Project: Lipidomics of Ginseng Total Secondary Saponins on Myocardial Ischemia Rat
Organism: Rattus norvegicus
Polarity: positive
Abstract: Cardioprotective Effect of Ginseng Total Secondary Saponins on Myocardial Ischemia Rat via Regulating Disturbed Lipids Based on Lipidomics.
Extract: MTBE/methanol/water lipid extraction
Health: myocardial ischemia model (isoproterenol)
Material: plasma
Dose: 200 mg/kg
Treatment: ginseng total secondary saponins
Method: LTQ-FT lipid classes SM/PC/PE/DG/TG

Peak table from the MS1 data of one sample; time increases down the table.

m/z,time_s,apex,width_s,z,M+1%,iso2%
690.619,64,2.1e3,27,-,-,-
409.187,65,1.3e4,5,-,-,-
815.582,73,2.1e3,11,-,-,-
679.512,74,1.3e3,19,-,-,-
758.223,83,1.8e3,14,-,-,-
408.311,87,1.8e3,5,-,-,-
436.343,90,3.4e3,23,-,-,-
464.374,90,2.3e3,11,-,-,-
612.557,90,2.0e3,27,-,-,-
611.184,91,1.3e3,8,-,-,-
459.322,105,1.4e3,9,-,-,-
610.185,110,3.2e3,59,-,-,-
701.493,110,7.4e2,9,-,-,-
408.311,111,2.1e3,12,-,-,-
539.356,120,3.8e3,73,1,27,-
511.325,123,2.0e3,19,-,-,-
685.203,124,1.8e3,11,-,-,-
559.325,125,2.5e3,40,-,-,-
545.310,131,1.4e3,8,-,-,-
476.307,138,1.8e3,11,-,-,-
511.325,142,1.4e3,21,-,-,-
690.618,143,1.3e3,17,-,-,-
525.340,150,2.9e3,37,-,-,-
459.322,153,1.7e3,12,-,-,-
758.222,165,1.4e3,10,-,-,-
564.360,169,2.7e3,8,-,-,-
652.412,180,5.5e3,4,-,-,-
724.571,182,1.5e3,10,-,-,-
408.311,184,1.9e3,39,-,-,-
420.259,185,1.5e3,14,-,-,-
810.624,185,1.0e3,9,-,-,-
583.454,187,2.4e3,5,-,-,-
588.410,188,3.1e3,8,-,-,-
566.428,188,2.6e3,9,-,-,-
436.160,189,6.5e3,4,-,-,-
682.622,190,9.1e3,11,2,72,-
927.662,208,6.7e3,8,-,-,-
461.857,209,2.8e3,4,-,-,-
509.886,211,2.5e3,7,-,-,-
698.545,214,1.5e3,8,-,-,-
539.356,215,2.4e3,15,-,-,-
533.326,219,7.8e3,7,1,35,-
599.549,221,7.9e3,6,-,-,-
531.310,223,8.3e3,8,1,33,-
703.500,226,2.3e3,10,-,-,-
525.340,226,1.2e3,9,-,-,-
684.202,229,4.1e3,24,-,-,-
436.342,229,2.6e3,13,-,-,-
533.326,231,1.2e4,12,-,-,-
517.331,232,6.4e3,11,1,28,-
515.315,232,5.0e3,12,-,-,-
408.311,235,1.9e3,7,-,-,-
534.329,237,3.8e3,10,-,-,-
698.546,239,1.7e3,6,-,-,-
697.981,246,3.6e3,8,3,96,-
793.599,246,2.3e3,14,-,-,-
724.570,248,2.6e3,10,-,-,-
483.343,249,6.3e3,7,-,-,-
517.331,250,1.3e4,10,1,39,-
515.315,250,4.5e3,5,-,-,-
453.845,250,2.9e3,10,-,-,-
533.326,251,1.3e4,7,1,25,-
453.344,251,3.2e3,8,-,-,-
610.185,253,2.9e3,10,-,-,-
837.272,267,8.8e3,4,-,-,-
682.229,269,8.0e3,4,-,-,-
684.203,280,3.5e3,30,-,-,-
483.343,296,1.0e4,5,1,33,-
446.144,302,2.8e3,4,-,-,-
517.331,303,9.3e3,6,1,26,-
453.344,310,3.6e3,17,-,-,-
698.545,313,2.0e3,17,-,-,-
724.570,313,1.4e3,6,-,-,-
517.331,314,1.1e4,5,-,-,-
811.629,314,1.3e3,6,-,-,-
415.168,317,2.5e3,5,-,-,-
512.335,323,5.7e3,10,-,-,-
453.343,323,3.0e3,20,-,-,-
724.569,325,2.6e3,12,-,-,-
420.259,325,1.9e3,8,-,-,-
590.237,330,1.0e4,5,-,-,-
810.626,332,6.2e3,41,-,-,-
572.364,332,3.6e3,4,-,-,-
610.184,335,2.9e3,39,-,-,-
724.569,339,2.8e3,6,-,-,-
586.541,340,2.8e3,4,-,-,-
588.409,343,2.5e3,29,-,-,-
815.581,346,6.1e3,22,-,-,-
610.184,352,2.0e3,14,-,-,-
453.343,355,5.0e3,17,-,-,-
415.212,358,7.4e3,6,-,-,-
473.265,358,6.6e3,6,-,-,-
437.193,359,6.3e3,8,-,-,-
453.167,359,2.9e3,7,-,-,-
610.184,364,2.4e3,7,-,-,-
616.176,369,4.0e3,14,-,-,-
453.344,370,2.9e3,9,-,-,-
698.545,371,2.6e3,9,-,-,-
676.234,373,4.6e3,14,-,-,-
816.583,380,4.4e3,5,-,-,-
